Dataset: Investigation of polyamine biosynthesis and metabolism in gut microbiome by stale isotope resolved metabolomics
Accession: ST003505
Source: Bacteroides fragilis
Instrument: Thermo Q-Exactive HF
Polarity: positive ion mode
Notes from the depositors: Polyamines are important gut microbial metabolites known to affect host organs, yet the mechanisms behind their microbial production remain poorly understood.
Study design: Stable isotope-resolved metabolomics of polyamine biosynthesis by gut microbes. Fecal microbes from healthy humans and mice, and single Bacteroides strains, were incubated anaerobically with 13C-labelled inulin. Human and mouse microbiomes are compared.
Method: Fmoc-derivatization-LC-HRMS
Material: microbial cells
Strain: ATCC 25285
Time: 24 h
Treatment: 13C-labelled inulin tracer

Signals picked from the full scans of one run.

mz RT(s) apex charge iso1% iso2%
108.5178 920 9.7e5 - - -
122.0715 925 2.8e6 - - -
100.5104 926 1.3e6 - - -
111.0205 927 5.7e6 - - -
359.3156 927 2.9e6 1 22 -
341.3051 927 2.4e6 1 23 -
112.0872 929 3.4e6 - - -
112.0183 929 2.3e6 - - -
122.0715 929 3.8e6 - - -
128.1184 929 2.1e6 - - -
533.2436 929 1.3e6 1 47 -
546.3556 929 1.1e6 - - -
111.0206 930 5.9e6 - - -
284.2801 930 9.4e5 - - -
122.0715 931 2.9e6 1 9 -
85.0402 933 2.2e6 - - -
572.5250 933 1.8e6 1 38 -
524.3739 933 1.3e6 1 39 -
481.3505 933 8.1e5 - - -
547.2591 933 4.5e6 1 34 8
567.5824 933 2.8e6 1 45 10
533.2435 933 2.4e6 - - -
99.0557 933 2.4e6 - - -
325.3212 933 1.1e6 1 22 -
87.0922 934 3.7e6 - - -
112.0873 934 4.0e6 - - -
107.0608 934 8.0e5 - - -
123.0793 935 7.4e6 1 7 -
82.0532 935 2.8e6 1 6 5
140.0819 936 2.5e6 - - -
138.1026 936 1.7e6 1 8 -
122.0715 936 3.6e6 - - -
480.3473 936 2.0e6 - - -
81.0453 937 3.9e6 - - -
108.5179 939 1.4e6 - - -
263.2482 940 1.2e6 - - -
399.3105 940 9.2e5 1 24 -
112.0872 942 2.4e6 - - -
101.0795 942 1.5e6 - - -
99.0557 945 2.8e6 - - -
111.0205 946 6.4e6 - - -
123.0793 947 7.0e6 - - -
111.0920 947 5.5e6 - - -
112.0873 947 4.8e6 - - -
126.1028 947 4.3e6 - - -
122.0715 947 3.9e6 - - -
151.0979 947 2.7e6 - - -
138.1026 947 2.2e6 1 5 -
155.1291 947 2.0e6 - - -
136.0870 947 2.0e6 - - -
165.1136 947 1.7e6 - - -
137.0822 947 1.1e6 - - -
140.1183 947 1.1e6 - - -
179.0923 947 1.1e6 - - -
150.1026 947 1.1e6 - - -
114.1029 947 1.0e6 - - -
190.1088 947 9.8e5 - - -
167.0928 947 8.9e5 - - -
194.1401 947 8.3e5 - - -
161.0822 947 7.9e5 - - -
113.1076 947 7.8e5 - - -
130.1592 947 4.2e6 - - -
110.0204 947 3.1e6 - - -
291.2795 947 1.6e6 - - -
114.0916 947 1.6e6 - - -
457.2864 947 9.8e5 1 26 -
99.5127 948 4.2e6 - - -
312.3170 948 2.1e6 1 8 -
108.5179 948 1.5e6 - - -
619.6134 950 9.4e5 - - -
97.0765 951 5.6e6 1 6 -
101.0714 951 4.1e6 - - -
87.0922 951 3.9e6 - - -
163.0978 951 3.5e6 - - -
113.0712 951 2.1e6 - - -
274.1268 951 1.3e6 - - -
293.2840 951 1.2e6 - - -
592.4910 951 1.2e6 1 42 22
95.0608 951 1.2e6 - - -
178.1088 951 9.3e5 - - -
570.5092 952 3.7e6 1 40 28
111.0205 953 7.7e6 - - -
759.6032 953 1.1e6 1 50 18
273.1264 955 8.2e5 - - -
81.0453 956 6.0e6 - - -
82.0531 956 4.1e6 - - -
85.0402 956 2.8e6 - - -
493.3424 957 1.1e6 1 30 -
474.2888 958 2.0e6 - - -
256.2634 958 1.7e6 - - -
178.0777 958 1.7e6 - - -
541.5021 958 1.2e6 - - -
899.5929 958 9.9e5 1 79 34
81.0453 960 2.3e6 - - -
175.0155 960 2.1e6 - - -
540.4987 960 2.9e6 - - -
496.3330 960 1.0e6 - - -
85.0402 961 2.6e6 - - -
516.3085 961 9.8e5 1 41 -
386.2751 961 9.2e5 2 58 -
